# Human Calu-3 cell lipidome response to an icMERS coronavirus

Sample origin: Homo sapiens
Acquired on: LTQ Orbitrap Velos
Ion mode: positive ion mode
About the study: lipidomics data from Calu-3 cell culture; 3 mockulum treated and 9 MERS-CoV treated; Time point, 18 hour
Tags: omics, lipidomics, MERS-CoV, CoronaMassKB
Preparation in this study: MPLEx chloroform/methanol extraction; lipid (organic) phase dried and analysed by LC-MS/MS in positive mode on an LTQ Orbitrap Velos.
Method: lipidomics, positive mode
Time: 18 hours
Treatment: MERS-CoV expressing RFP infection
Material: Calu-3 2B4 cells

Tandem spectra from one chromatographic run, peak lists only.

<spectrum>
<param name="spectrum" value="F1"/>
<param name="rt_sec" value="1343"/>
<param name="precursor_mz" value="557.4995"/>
<mzs>540.5059 539.4145 522.7399 499.4478 497.2183 472.1223 548.8947 462.5261 501.5415 339.3684 483.3064 523.5504 386.1333 290.3250 541.5533 283.2471 284.2806 383.1334 521.4874 428.3807 410.3225 269.3010</mzs>
<intensities>100.0 43.1 25.9 25.8 21.5 17.1 13.1 11.9 11.6 11.5 11.3 10.7 10.6 10.2 9.5 8.8 8.8 8.7 8.6 7.6 7.3 7.0</intensities>
</spectrum>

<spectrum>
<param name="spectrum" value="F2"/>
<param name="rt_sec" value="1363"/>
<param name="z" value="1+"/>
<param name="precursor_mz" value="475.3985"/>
<mzs>475.3987 363.2738 321.2758 209.1509 460.3754 403.3542 291.2290 140.1069 348.2504 347.2913 404.3129 289.2126</mzs>
<intensities>100.0 36.5 17.8 9.7 6.5 4.2 2.1 1.6 0.8 0.8 0.7 0.5</intensities>
</spectrum>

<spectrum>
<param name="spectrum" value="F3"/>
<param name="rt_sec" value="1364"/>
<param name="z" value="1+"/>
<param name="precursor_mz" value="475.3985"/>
<mzs>363.2581 321.2807 460.4016 364.2906 403.3664 461.4363 209.0935 322.2818 457.5320 419.3689 404.4044 458.4337 291.2816 456.8677 289.2817 376.3263</mzs>
<intensities>100.0 27.6 23.2 13.6 8.0 5.6 5.4 4.2 3.5 2.8 2.3 1.8 1.5 1.2 1.2 1.0</intensities>
</spectrum>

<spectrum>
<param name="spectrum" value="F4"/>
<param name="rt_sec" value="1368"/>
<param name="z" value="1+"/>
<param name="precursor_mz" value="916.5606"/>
<mzs>581.2425 525.1801 393.0863 337.0235 469.1175 637.3052 147.1168 239.0465 295.1091 95.0853 189.1636 245.2264 263.2366 133.1011</mzs>
<intensities>100.0 58.8 31.5 22.3 10.3 6.7 4.1 3.4 2.0 1.5 1.2 1.1 1.1 1.0</intensities>
</spectrum>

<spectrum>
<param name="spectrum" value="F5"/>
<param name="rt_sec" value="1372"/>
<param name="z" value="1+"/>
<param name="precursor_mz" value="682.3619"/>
<mzs>581.2425 637.3054 525.1801 393.0861</mzs>
<intensities>100.0 49.0 15.8 3.8</intensities>
</spectrum>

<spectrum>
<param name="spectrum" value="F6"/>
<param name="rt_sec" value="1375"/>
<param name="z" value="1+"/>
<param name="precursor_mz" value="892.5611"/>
<mzs>581.2427 637.3055 525.1796 256.2634 393.0864 337.0239 469.1194</mzs>
<intensities>100.0 31.6 22.4 12.7 6.8 1.9 1.5</intensities>
</spectrum>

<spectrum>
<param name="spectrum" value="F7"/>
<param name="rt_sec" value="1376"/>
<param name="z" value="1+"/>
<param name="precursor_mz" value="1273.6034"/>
<mzs>581.2435 525.1748 637.3065 393.0933 610.5945 933.9308 785.1693 114.9240 319.9853 1075.0096 121.0665 190.1824 786.0701 834.7626 1057.1136 572.6490 555.6289 152.9323 501.6590 359.3262 877.7242</mzs>
<intensities>100.0 33.2 23.5 6.6 4.7 4.2 4.0 4.0 4.0 3.9 3.9 3.7 3.6 3.6 3.6 3.5 3.4 3.4 3.4 3.2 3.2</intensities>
</spectrum>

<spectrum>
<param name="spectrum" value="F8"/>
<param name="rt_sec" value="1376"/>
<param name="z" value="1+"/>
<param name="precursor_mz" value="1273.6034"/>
<mzs>637.3528 581.3009 525.2164 469.1191</mzs>
<intensities>100.0 38.3 14.8 2.9</intensities>
</spectrum>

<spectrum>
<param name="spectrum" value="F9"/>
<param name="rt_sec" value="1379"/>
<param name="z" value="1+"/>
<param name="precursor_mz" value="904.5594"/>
<mzs>581.2425 637.3055 525.1804 393.0864 268.2631 337.0243 469.1207</mzs>
<intensities>100.0 30.2 21.7 6.8 3.4 1.8 1.5</intensities>
</spectrum>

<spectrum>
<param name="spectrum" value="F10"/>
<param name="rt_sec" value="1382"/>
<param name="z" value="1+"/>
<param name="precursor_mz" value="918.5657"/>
<mzs>582.2455 583.2484 581.2426 639.3110 638.3082 526.1833 527.1864 525.1831 637.3044 394.0898 393.0858 395.0912 245.2268 264.2397 337.0248 246.2300 469.1151 470.1197 280.2622 263.2372 281.2680 109.1011</mzs>
<intensities>100.0 83.0 42.2 33.4 29.2 25.0 14.5 10.4 8.8 5.7 5.5 2.1 2.1 2.0 1.9 1.9 1.8 1.6 1.6 1.5 1.4 1.4</intensities>
</spectrum>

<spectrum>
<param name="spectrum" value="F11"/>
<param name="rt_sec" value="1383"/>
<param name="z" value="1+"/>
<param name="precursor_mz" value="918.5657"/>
<mzs>639.3877 638.4404 637.5226 280.2416 281.2558 582.3503 583.4435 282.3065 263.2023 581.3287 264.1765</mzs>
<intensities>100.0 91.2 35.2 6.5 6.3 3.4 2.5 2.1 1.7 1.6 1.4</intensities>
</spectrum>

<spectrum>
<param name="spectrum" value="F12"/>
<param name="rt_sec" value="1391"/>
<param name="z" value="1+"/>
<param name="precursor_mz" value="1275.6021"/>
<mzs>638.3411 639.3243 637.3814 582.2625 581.3212 583.3324 526.2119 525.2239 527.2791 469.2163 393.1262 470.1780</mzs>
<intensities>100.0 62.4 60.5 45.9 28.4 15.9 13.6 13.5 7.1 2.7 2.0 1.5</intensities>
</spectrum>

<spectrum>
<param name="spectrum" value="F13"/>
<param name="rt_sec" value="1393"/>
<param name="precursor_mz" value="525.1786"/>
<mzs>468.9783 295.8690 337.6941 227.7469 283.9364 375.7207 414.7239 412.9044 313.7504 238.8722</mzs>
<intensities>100.0 13.9 8.5 4.8 4.2 3.4 3.3 3.3 3.0 2.9</intensities>
</spectrum>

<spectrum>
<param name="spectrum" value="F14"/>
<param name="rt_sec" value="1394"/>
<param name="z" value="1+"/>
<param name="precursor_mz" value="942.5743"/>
<mzs>581.2425 637.3054 525.1796 393.0863 337.0238 469.1160 289.2517</mzs>
<intensities>100.0 29.5 23.7 6.9 2.1 1.9 1.2</intensities>
</spectrum>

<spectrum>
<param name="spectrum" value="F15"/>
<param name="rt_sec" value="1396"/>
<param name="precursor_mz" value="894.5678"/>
<mzs>639.3107 638.3815 637.3854 639.9233 659.2928 582.2553 583.2570 257.2685 256.2159</mzs>
<intensities>100.0 92.2 25.1 4.8 2.9 2.4 2.1 1.7 1.5</intensities>
</spectrum>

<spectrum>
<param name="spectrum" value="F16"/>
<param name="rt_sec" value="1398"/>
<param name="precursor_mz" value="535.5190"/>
<mzs>280.2230 268.1971 519.0136 256.2238 517.4328 263.2187 503.2078 281.1015 490.4324 245.2346 475.3499 447.4417</mzs>
<intensities>100.0 34.2 19.6 14.2 9.4 8.4 4.5 3.9 2.7 2.2 1.8 1.4</intensities>
</spectrum>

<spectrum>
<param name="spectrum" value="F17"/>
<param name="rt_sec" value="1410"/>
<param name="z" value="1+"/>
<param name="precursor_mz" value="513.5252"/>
<mzs>257.2669 256.2634 258.2697 330.0159 204.2078 219.0338 214.0589 91.9167 333.2352 159.8176 492.4292 440.0980 118.9087</mzs>
<intensities>100.0 54.9 54.5 3.0 2.7 2.5 2.5 2.3 2.3 2.3 2.2 2.1 2.0</intensities>
</spectrum>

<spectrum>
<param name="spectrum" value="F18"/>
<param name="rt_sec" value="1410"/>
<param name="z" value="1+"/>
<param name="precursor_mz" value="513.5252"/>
<mzs>257.2667 258.2411 256.2653</mzs>
<intensities>100.0 55.3 53.9</intensities>
</spectrum>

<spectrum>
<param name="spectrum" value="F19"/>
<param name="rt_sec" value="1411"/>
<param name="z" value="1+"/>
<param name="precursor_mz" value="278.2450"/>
<mzs>278.2471 157.0111 200.1388 213.7667 227.0328</mzs>
<intensities>100.0 7.6 7.4 7.0 6.7</intensities>
</spectrum>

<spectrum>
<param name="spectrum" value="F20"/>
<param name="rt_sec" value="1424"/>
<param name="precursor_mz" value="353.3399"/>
<mzs>151.0925 193.1738 317.3486 109.0532 123.0303 335.3445 353.3371 191.1622 165.1171 137.0670 95.1017 179.1493 111.0459 125.0595 97.0435 233.1788 309.2745 207.1764 127.0374 275.2871 81.0837 149.1157</mzs>
<intensities>100.0 82.6 79.6 74.3 70.5 55.8 53.9 46.2 43.4 41.5 35.0 28.2 26.1 24.1 22.3 21.8 21.7 19.2 17.3 16.9 13.1 12.5</intensities>
</spectrum>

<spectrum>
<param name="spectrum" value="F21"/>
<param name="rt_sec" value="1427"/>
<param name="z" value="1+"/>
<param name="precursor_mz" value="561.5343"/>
<mzs>306.3169 433.8996 543.4818 544.4922 289.2312 256.2565 503.4251 434.5314 271.2765 501.5610 427.9139 294.3589 515.5918 545.3619 352.3166 205.1599 518.2058 455.2622 529.8620 417.4615 319.2910 225.2007</mzs>
<intensities>100.0 21.2 18.4 18.4 16.7 13.0 12.6 8.8 8.1 6.5 6.0 5.9 5.2 5.2 4.3 3.7 2.7 2.7 2.6 2.5 2.4 2.3</intensities>
</spectrum>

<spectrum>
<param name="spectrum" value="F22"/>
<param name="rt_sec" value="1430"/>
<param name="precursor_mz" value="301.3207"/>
<mzs>283.2329 273.2935 284.3230 245.2169 203.2380 240.2600 231.1389 205.1621 191.2031 219.2609 135.0002 175.0430 173.0651 187.1288 241.1659 156.1040 149.0405 225.1660 217.1243 146.9903 201.1681 258.0001</mzs>
<intensities>100.0 20.2 18.8 8.8 8.4 7.7 6.9 6.6 6.3 6.1 6.0 6.0 4.8 4.1 3.8 3.8 3.7 3.6 3.6 3.6 3.5 3.5</intensities>
</spectrum>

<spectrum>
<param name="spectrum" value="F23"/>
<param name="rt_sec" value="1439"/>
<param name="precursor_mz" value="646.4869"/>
<mzs>534.3629 646.4943 518.3988 631.4814 599.5303 541.5438 475.4073 517.4162 560.5165 492.3380 535.3158 432.2980 632.5294 487.3460 574.5329 431.4185 600.4600 559.5070 363.3063 588.5955 628.5538 488.5175</mzs>
<intensities>100.0 68.8 28.8 19.3 17.2 11.4 9.7 7.1 5.9 5.3 5.3 3.9 3.8 3.8 3.7 2.8 2.7 2.7 2.1 2.1 2.1 2.0</intensities>
</spectrum>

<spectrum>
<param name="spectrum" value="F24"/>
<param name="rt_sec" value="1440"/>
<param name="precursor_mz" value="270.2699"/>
<mzs>253.2371 252.2511 235.2108 217.2102 199.8669 206.9821 254.0947 234.2970 124.0729 196.1781 102.0050 185.0879 157.1299 197.1473 145.1357 90.1192 187.1857</mzs>
<intensities>100.0 23.1 19.9 4.1 2.7 2.4 2.2 2.0 2.0 1.9 1.9 1.7 1.6 1.6 1.4 1.4 1.4</intensities>
</spectrum>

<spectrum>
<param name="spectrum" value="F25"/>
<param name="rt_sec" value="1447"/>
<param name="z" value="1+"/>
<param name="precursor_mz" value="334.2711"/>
<mzs>304.2609 334.2721 316.2980 166.1229 278.2117 222.1847 169.1798</mzs>
<intensities>100.0 17.0 6.2 3.9 2.7 2.2 1.8</intensities>
</spectrum>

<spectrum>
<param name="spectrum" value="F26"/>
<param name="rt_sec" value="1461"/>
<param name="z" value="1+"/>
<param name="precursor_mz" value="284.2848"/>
<mzs>267.2601 249.2371 266.2568 248.2307 284.2821 247.2148 214.2607 157.0761 200.2277 171.1106 150.1643 151.1413 228.2647 185.1143 178.2003 164.1566 213.2057 129.1086 165.1412 186.1294 227.2023 199.1502</mzs>
<intensities>100.0 53.9 22.7 14.4 11.4 6.3 2.8 2.6 2.5 2.3 2.2 2.2 2.2 2.1 2.1 2.0 1.8 1.8 1.7 1.7 1.6 1.6</intensities>
</spectrum>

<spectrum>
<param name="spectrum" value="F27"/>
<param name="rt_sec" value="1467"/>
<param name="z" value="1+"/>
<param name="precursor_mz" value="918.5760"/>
<mzs>581.2424 637.3053 525.1799 393.0865 282.2795 337.0233 469.1159</mzs>
<intensities>100.0 28.7 23.0 7.2 2.1 2.0 1.3</intensities>
</spectrum>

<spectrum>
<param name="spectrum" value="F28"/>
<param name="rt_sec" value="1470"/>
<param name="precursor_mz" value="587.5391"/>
<mzs>306.2763 569.4683 282.2589 289.2734 570.4668 370.2276 529.4979 527.3672 576.6673 211.1794 457.1067 307.2400 489.4609 551.4047 247.1854 530.5823 271.2008 434.2249 564.9885 578.8676 543.3771 225.0608</mzs>
<intensities>100.0 55.2 51.1 31.1 29.0 25.2 14.4 11.0 10.4 7.9 7.7 7.1 7.0 6.9 6.9 5.9 5.7 5.6 5.5 5.3 5.1 5.0</intensities>
</spectrum>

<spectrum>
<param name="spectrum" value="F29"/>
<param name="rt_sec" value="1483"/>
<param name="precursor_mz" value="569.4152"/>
<mzs>288.2418 551.5804 428.9803 287.2720 509.4276 285.2853 552.5439 428.2916 497.3371 495.3367 525.4119 286.3372 369.6727 553.2422 325.3688 215.1720 284.3183 439.3144 534.5096 282.2158 324.1329 541.4052</mzs>
<intensities>100.0 12.5 9.7 8.5 7.6 7.2 6.2 5.3 4.6 4.2 3.1 2.6 2.5 2.4 2.4 2.4 2.3 2.3 2.3 2.2 2.2 2.2</intensities>
</spectrum>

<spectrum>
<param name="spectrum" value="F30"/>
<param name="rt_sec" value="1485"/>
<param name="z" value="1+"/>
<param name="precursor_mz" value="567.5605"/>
<mzs>285.2467 284.2583 283.3010 549.5353 495.5877 286.3326 507.4632 493.3924 423.3811 509.2867 435.4082 479.5620 277.3368 535.3644 511.1345 550.4302 268.2328 523.4386 367.2455 427.4813 494.7001 361.3062</mzs>
<intensities>100.0 94.5 77.1 50.6 34.4 25.7 15.1 9.8 9.2 9.0 7.1 6.1 6.0 4.2 4.1 3.9 3.7 3.6 3.5 3.5 3.3 3.2</intensities>
</spectrum>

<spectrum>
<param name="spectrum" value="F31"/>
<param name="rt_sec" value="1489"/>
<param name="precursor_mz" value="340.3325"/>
<mzs>322.3350 323.3680 298.3293 312.3177 268.2193 280.2800 266.2398 227.9184 331.8397 256.2393 296.2929 325.1765 172.0067 279.1598 198.8768 304.3139 295.3400 309.2321 283.1345 254.1883 252.0473 258.0251</mzs>
<intensities>100.0 71.5 46.9 41.8 30.9 25.3 13.2 13.1 13.1 12.8 11.4 11.2 10.1 9.7 8.7 8.6 8.2 8.0 7.6 7.0 7.0 6.9</intensities>
</spectrum>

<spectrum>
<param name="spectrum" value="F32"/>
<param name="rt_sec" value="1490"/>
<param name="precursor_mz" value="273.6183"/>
<mzs>213.2204 189.1478 257.2310 264.9258 245.2630 217.1830 251.0410 95.0848 227.0354 196.1358 164.0899 153.1655 217.8452 185.0524 216.0150 231.1150 214.2405 149.1570 211.1022</mzs>
<intensities>100.0 97.6 73.8 67.6 57.9 50.3 49.1 31.8 25.4 22.4 21.8 20.7 19.8 15.4 14.9 13.4 10.6 9.1 6.9</intensities>
</spectrum>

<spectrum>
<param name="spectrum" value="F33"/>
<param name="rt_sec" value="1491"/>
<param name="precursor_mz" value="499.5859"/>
<mzs>366.0211 338.0262 160.0609 468.1240 426.6560 155.1222 124.0213 439.2578 393.4296 184.2033 257.8279 99.9392 390.8248 183.1879 164.8796</mzs>
<intensities>100.0 19.3 11.7 6.5 6.1 5.9 5.7 5.7 5.6 5.3 5.3 5.1 5.1 4.9 4.6</intensities>
</spectrum>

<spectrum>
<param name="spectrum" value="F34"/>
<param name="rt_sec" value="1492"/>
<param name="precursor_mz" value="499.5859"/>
<mzs>481.4857 482.3502 439.4016 217.0113 366.1516 443.4334 457.4878 295.1842 424.4177 409.3054 440.4400 293.1967 255.1289 455.3718 426.2870 367.3342 411.3367 327.3546 237.1255 437.2980 358.4214 385.3230</mzs>
<intensities>100.0 71.9 66.5 60.2 33.1 31.0 26.2 23.8 21.9 19.6 19.1 18.7 18.3 18.1 18.0 17.0 16.3 16.0 15.8 15.3 15.2 15.1</intensities>
</spectrum>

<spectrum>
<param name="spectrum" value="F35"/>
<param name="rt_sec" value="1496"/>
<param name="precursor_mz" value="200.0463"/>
<mzs>183.1836 182.0903 165.1725 116.1059 143.0975 164.1708 142.1673 140.1322 147.0926 180.1893 163.1523 158.0476 114.0824 123.0207 84.0305 154.8953 125.1089 146.1349 172.0775 93.9887 59.0276 101.1032</mzs>
<intensities>100.0 46.8 22.3 11.1 10.6 8.3 6.2 6.2 6.1 5.8 5.5 5.2 4.0 3.8 3.7 3.4 3.2 2.8 2.4 2.3 1.8 1.6</intensities>
</spectrum>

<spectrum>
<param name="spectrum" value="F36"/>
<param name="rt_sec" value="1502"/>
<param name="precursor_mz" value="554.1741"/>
<mzs>537.5104 536.4506 283.2843 284.3434 282.2557 271.3203 371.1187 285.3371 270.3311 535.6428 496.3990 327.3548 273.3094 481.5680 521.4424 519.4749 518.7181 482.5477 441.5102 494.5833 522.6995 303.2682</mzs>
<intensities>100.0 17.2 16.0 8.4 8.0 7.4 7.3 5.0 4.7 4.4 3.0 2.9 2.8 2.6 2.6 2.6 2.4 2.2 2.1 1.9 1.7 1.5</intensities>
</spectrum>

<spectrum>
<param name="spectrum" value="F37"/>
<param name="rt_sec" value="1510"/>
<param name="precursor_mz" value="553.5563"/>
<mzs>283.2379 284.2519 271.2564 282.2584 270.2804 272.2330 266.2039 535.6016 267.2382 248.2613 265.2563 249.2787</mzs>
<intensities>100.0 52.6 48.1 47.1 29.0 27.8 2.2 1.9 1.6 1.1 1.1 1.0</intensities>
</spectrum>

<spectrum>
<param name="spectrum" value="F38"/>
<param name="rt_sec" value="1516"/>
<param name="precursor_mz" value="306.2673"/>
<mzs>289.2729 271.2937 288.1880 135.1128 166.1797 176.1265 151.0938 232.2401 191.1287 217.9919 83.1190 164.1287 150.1332 175.0903 161.1000 136.1205 123.0512 250.2477 219.2269 180.1554 212.2382 149.0930</mzs>
<intensities>100.0 30.4 19.1 8.9 5.8 5.6 5.3 5.3 4.9 4.3 3.7 3.5 3.4 3.3 3.0 3.0 2.9 2.7 2.6 2.2 2.2 2.0</intensities>
</spectrum>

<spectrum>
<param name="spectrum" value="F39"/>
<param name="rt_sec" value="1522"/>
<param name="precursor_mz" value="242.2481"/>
<mzs>225.1520 224.2037 207.2209 205.2565 101.9965 182.1608 196.0631 173.1966 116.0497 183.0416 100.1250 225.7893 201.1412 184.0791 192.2256 179.0586 170.1716 161.1113 88.1143 133.1233 157.1364 200.1125</mzs>
<intensities>100.0 48.1 41.8 17.7 13.2 10.5 6.4 6.2 6.0 4.8 4.7 4.4 4.3 4.1 4.1 4.0 3.9 3.8 3.8 3.5 3.2 3.2</intensities>
</spectrum>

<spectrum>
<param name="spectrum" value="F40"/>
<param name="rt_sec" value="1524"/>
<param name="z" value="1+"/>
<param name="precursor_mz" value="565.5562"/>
<mzs>283.2702 284.2534 282.2708 266.3197 248.2440 265.2999 267.2129 249.2661</mzs>
<intensities>100.0 54.6 54.4 2.7 1.7 1.4 1.3 1.1</intensities>
</spectrum>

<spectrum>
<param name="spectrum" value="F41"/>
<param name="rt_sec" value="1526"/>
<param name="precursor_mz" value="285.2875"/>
<mzs>268.2957 250.2739 248.2534 267.3367 249.2578 229.2737 186.1676 200.1777 228.2593 215.2437 152.1515 136.0927 111.1263 151.1287 172.2029 158.1464 150.0894 171.1875 138.1845 169.2000 129.0593 187.2366</mzs>
<intensities>100.0 38.3 15.4 10.2 5.4 2.4 2.1 1.9 1.8 1.7 1.7 1.6 1.5 1.5 1.5 1.5 1.5 1.5 1.4 1.4 1.4 1.4</intensities>
</spectrum>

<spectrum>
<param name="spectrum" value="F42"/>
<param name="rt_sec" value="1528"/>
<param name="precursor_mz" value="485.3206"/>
<mzs>467.3212 345.2100 329.2795 429.2433 411.2913 468.4310 192.1789 469.2461 263.2118 425.4272 346.2124 353.2786 330.2350 439.4883 413.4549 455.1229 449.2664 477.2808 293.2189 427.3454 443.4454 383.2224</mzs>
<intensities>100.0 61.4 48.2 46.1 33.8 29.3 28.5 22.8 21.4 19.4 19.3 15.5 15.3 14.6 14.5 14.1 14.1 14.0 13.8 12.0 11.4 11.1</intensities>
</spectrum>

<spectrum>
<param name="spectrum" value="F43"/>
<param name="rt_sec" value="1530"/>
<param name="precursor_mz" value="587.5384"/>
<mzs>531.2622 532.2639 108.1255 375.7119 241.1841 460.8804 278.2484 393.2626 296.0931 518.5329 473.9222 147.8169 221.2127</mzs>
<intensities>100.0 22.6 11.4 11.0 10.8 10.6 10.4 10.2 10.1 9.8 9.4 9.3 8.5</intensities>
</spectrum>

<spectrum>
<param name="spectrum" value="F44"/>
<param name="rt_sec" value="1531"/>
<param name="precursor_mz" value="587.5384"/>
<mzs>531.3485 569.6862 532.4067 570.6269 446.6891 569.0372 306.2990 529.6523 282.3162 370.3056 439.4679 530.5048 475.4075 513.3693 527.9742 337.2910 559.7243 551.5934 543.5566 487.3358 555.4025 552.5121</mzs>
<intensities>100.0 36.7 32.2 23.3 18.9 17.5 16.8 16.0 11.5 9.0 6.8 6.3 6.0 5.8 5.7 5.6 4.2 3.9 3.8 3.8 3.4 3.3</intensities>
</spectrum>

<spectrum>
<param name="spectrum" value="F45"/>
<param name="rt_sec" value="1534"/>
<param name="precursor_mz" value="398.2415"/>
<mzs>380.3439 381.3809 338.2961 183.1449 326.3619 335.3722 309.3421 362.4014 339.3917 353.4273 267.1560 275.2124 325.3350 299.2355 340.4191 276.2852 355.3249 266.1826 222.0971 286.1844 283.2335 306.3610</mzs>
<intensities>100.0 56.0 41.5 30.7 28.2 19.9 8.5 8.3 8.1 8.1 7.5 6.7 6.6 5.9 5.9 5.5 5.4 5.3 4.8 4.4 4.3 4.0</intensities>
</spectrum>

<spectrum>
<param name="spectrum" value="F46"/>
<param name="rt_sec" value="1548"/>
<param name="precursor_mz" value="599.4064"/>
<mzs>220.1776 219.1743 221.1810 163.1115 128.9526 404.2122 475.8959 481.7943 172.0794 122.8807 152.8784 281.1287 113.9809</mzs>
<intensities>100.0 81.1 37.8 3.4 2.5 2.3 2.2 2.1 2.1 1.8 1.8 1.8 1.7</intensities>
</spectrum>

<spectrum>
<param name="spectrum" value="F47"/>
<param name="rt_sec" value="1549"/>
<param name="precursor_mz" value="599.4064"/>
<mzs>220.1255 219.1446 582.4049 221.1463 581.3062 526.4824 203.1345 525.8342 525.0187 543.3477 470.4481 478.8648 591.1426 539.4711 541.2820 479.7745 318.3443</mzs>
<intensities>100.0 87.2 45.8 38.6 8.0 6.9 4.0 3.0 2.1 1.8 1.7 1.5 1.4 1.2 1.2 1.1 1.1</intensities>
</spectrum>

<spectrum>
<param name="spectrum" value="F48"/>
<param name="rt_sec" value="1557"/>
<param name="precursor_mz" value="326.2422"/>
<mzs>308.2889 298.3662 251.0268 309.2769 88.1020 267.2306 290.3170 281.2446 291.2117 266.1798 199.1824 174.9862 206.2421 231.2673 270.2201 205.2637 295.0196 95.0885</mzs>
<intensities>100.0 37.1 18.3 16.9 8.1 8.0 7.4 6.7 2.7 2.5 2.4 2.3 2.3 2.0 2.0 1.8 1.7 1.7</intensities>
</spectrum>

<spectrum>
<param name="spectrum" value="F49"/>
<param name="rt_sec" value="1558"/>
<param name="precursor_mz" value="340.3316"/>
<mzs>322.3022 309.2970 266.2193 280.3052 323.2827 305.2740 97.0100 284.3463 298.2481 163.1445 281.3372 136.9719 191.0690 247.2327 267.1116 125.0461 312.3129 265.2748 109.0542 165.2140 149.0747 185.9950</mzs>
<intensities>100.0 63.7 51.6 20.9 16.8 14.4 14.3 14.1 12.9 10.0 9.4 9.1 8.9 8.5 7.8 7.8 7.3 7.1 7.1 7.1 7.0 6.9</intensities>
</spectrum>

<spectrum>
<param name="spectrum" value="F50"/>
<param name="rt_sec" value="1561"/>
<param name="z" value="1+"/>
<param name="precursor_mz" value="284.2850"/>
<mzs>267.2289 249.2420 266.2550 248.2538 247.2475 199.2455 213.1767 150.1501 228.1906 164.1146 185.1438 166.0834 136.0489 143.0625 137.1254 171.0978 192.1535 178.1207 157.1536 227.2657 214.2140 97.0594</mzs>
<intensities>100.0 52.7 34.0 18.1 7.2 2.6 2.6 2.4 2.3 2.3 2.1 2.1 2.1 2.0 2.0 1.9 1.9 1.9 1.8 1.8 1.8 1.8</intensities>
</spectrum>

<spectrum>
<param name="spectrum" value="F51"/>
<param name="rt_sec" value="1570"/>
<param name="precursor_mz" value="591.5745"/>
<mzs>573.5337 283.3438 309.2155 310.2455 282.3467 574.5425 308.3558 531.4226 284.3235 291.2600 507.2786 510.3540 533.4963 321.3777 292.2093 532.2916 555.5188 461.1325 293.3174 275.1714 274.2132 556.6143</mzs>
<intensities>100.0 92.1 74.8 51.5 49.0 39.4 35.4 33.1 22.8 17.5 16.3 14.9 14.5 11.6 11.0 10.5 9.7 9.7 9.4 9.0 7.5 6.6</intensities>
</spectrum>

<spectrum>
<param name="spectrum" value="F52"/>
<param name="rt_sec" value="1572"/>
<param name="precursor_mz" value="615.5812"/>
<mzs>503.4965 346.2212 541.5742 598.6293 597.5704 308.2778 476.3361 555.3872 291.3297 504.4167 531.3181 530.4050 502.4545 501.4934 333.2951 345.2876 596.7069 347.1523 283.2694 557.3925 481.4751 483.5859</mzs>
<intensities>100.0 71.6 68.3 66.3 56.0 52.4 46.9 44.9 31.2 23.7 20.8 19.4 19.1 18.1 17.7 17.0 16.9 16.8 15.9 13.8 13.7 13.6</intensities>
</spectrum>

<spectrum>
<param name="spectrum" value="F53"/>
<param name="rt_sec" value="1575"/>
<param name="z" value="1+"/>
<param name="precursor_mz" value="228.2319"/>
<mzs>211.1449 193.1150 228.2331 175.1335 210.1888 129.0372 150.9942 95.1307 109.0705 97.0604 88.1107 135.1274 102.1274 193.8535 170.2218 147.1822 169.1063</mzs>
<intensities>100.0 85.9 58.8 38.1 15.7 3.5 3.2 2.9 2.6 2.5 1.7 1.7 1.5 1.4 1.2 1.2 1.1</intensities>
</spectrum>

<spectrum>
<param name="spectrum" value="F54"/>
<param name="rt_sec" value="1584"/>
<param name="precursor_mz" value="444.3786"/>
<mzs>311.2943 176.9923 173.8963 127.9881 127.9947</mzs>
<intensities>100.0 42.1 7.6 7.1 6.4</intensities>
</spectrum>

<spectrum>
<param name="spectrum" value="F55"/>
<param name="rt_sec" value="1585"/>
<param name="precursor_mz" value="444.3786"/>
<mzs>311.3339 427.3298 429.1335 426.4035 176.9483 381.3484 384.3498 360.0312 359.1095 148.9952 297.2046 223.1213 366.3362 385.3485 163.0916 255.2519 398.6714 327.3864 386.3450 317.1773 173.0311 325.2305</mzs>
<intensities>100.0 65.6 63.2 60.0 21.7 21.3 18.1 13.2 9.1 8.5 8.2 7.8 7.4 7.2 7.0 6.7 6.0 5.2 5.1 5.0 4.9 4.9</intensities>
</spectrum>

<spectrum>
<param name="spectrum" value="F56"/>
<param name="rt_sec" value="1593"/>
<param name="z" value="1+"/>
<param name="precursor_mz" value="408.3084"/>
<mzs>363.2347 250.1391 221.2047 362.3729 266.2214 390.3692 406.3631 391.3169 348.2820 249.1389 220.1730 222.2126 326.2219 349.2691 350.3655 334.3744 366.3615 327.2360 235.2368 294.2268 287.1831 376.3602</mzs>
<intensities>100.0 91.2 85.7 63.6 57.0 55.6 33.7 31.1 21.3 18.2 16.3 12.7 11.8 9.5 8.1 7.1 6.7 6.6 5.6 4.9 4.9 4.8</intensities>
</spectrum>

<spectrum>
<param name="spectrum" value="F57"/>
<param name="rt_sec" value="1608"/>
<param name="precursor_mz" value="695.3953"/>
<mzs>637.3409 695.3957 581.2763 102.1275 482.4272 219.0945 184.0747 411.2729 99.9287 374.2647 660.7205 572.1381 620.6471 105.8772 409.0750 438.6591</mzs>
<intensities>100.0 46.9 18.4 7.9 4.0 4.0 4.0 3.9 3.9 3.8 3.8 3.5 3.5 3.4 3.3 3.2</intensities>
</spectrum>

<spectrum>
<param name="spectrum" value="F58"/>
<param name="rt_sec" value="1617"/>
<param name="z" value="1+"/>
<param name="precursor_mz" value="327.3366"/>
<mzs>309.3297 250.9887 310.3872 255.2205 282.2611 285.3112 243.2705 271.2330 249.1435 174.9862 253.1680 257.2309 207.1396 284.3158 299.3113 165.1028 296.2545 137.0479 133.0644 201.1214 237.1298 177.0455</mzs>
<intensities>100.0 53.4 34.5 18.3 12.4 12.0 9.0 6.9 6.1 5.8 4.9 4.8 4.1 3.7 3.6 3.5 3.4 3.4 3.3 3.1 2.6 2.4</intensities>
</spectrum>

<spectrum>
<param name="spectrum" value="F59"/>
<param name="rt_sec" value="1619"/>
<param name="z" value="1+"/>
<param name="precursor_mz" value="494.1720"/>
<mzs>476.4535 475.3920 477.5044 434.4117 432.4410 436.4639 422.3184 420.4840 458.5417 433.4280 451.3474 409.2700 431.3587 462.7552 468.0753 441.8995 419.4101 338.3977 382.3819 354.3924 353.2765 412.2485</mzs>
<intensities>100.0 42.5 21.2 18.3 15.8 13.3 11.8 10.2 8.6 8.4 7.6 7.5 6.5 6.4 6.3 6.1 6.0 5.5 5.2 5.2 5.1 5.0</intensities>
</spectrum>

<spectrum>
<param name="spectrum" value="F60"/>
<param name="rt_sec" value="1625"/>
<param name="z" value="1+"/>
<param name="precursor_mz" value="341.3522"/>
<mzs>324.9863 128.9535 325.9870 271.2823 95.0852 91.0575 326.3528 173.0936 254.9836 170.9633 101.1315 187.0343 142.0794 211.2258</mzs>
<intensities>100.0 51.1 33.3 19.4 6.2 4.5 4.0 3.7 3.7 3.5 3.5 3.4 3.3 3.2</intensities>
</spectrum>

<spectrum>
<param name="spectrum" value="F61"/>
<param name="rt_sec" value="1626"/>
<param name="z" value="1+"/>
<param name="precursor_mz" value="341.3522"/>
<mzs>323.3106 325.0803 324.3381 313.3184 299.2237 209.2418 271.3034 269.3312 285.2983 283.2560 257.2089 295.2988 305.1826 296.2838 326.0936 267.0945 123.0109 182.9463 306.3692 300.1708 281.1342 205.1682</mzs>
<intensities>100.0 65.3 52.1 45.6 24.2 23.8 22.4 21.8 21.5 18.1 17.7 14.1 13.8 13.6 13.2 13.1 12.1 11.8 10.5 10.1 10.1 10.1</intensities>
</spectrum>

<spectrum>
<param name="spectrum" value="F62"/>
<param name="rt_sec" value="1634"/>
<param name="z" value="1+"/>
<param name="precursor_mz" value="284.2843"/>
<mzs>267.2384 249.2358 266.2699 247.2451 214.2620 200.2575 136.1193 150.1058 185.1971 193.2089 151.1545 228.2654 165.1396 115.1237 137.0972 186.2108 157.1407 95.0837 129.1549 167.1710 182.1254 152.1556</mzs>
<intensities>100.0 50.4 12.3 6.5 2.9 2.5 2.0 1.9 1.8 1.8 1.8 1.7 1.6 1.5 1.5 1.4 1.3 1.3 1.3 1.3 1.3 1.2</intensities>
</spectrum>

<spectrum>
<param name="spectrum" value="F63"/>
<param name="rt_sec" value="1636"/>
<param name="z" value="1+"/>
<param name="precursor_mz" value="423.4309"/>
<mzs>140.0947 405.3700 349.3427 406.4397 367.3842 363.4347 387.4025 350.3431 365.4250 378.3937 231.1286 191.2442 301.3714 377.4526 307.3754 123.0549 283.1351 245.2376 293.3353 321.3983 415.0312 323.3055</mzs>
<intensities>100.0 34.8 14.5 10.1 3.6 3.1 2.9 2.8 2.3 2.1 2.1 1.8 1.7 1.7 1.5 1.5 1.5 1.5 1.5 1.4 1.2 1.2</intensities>
</spectrum>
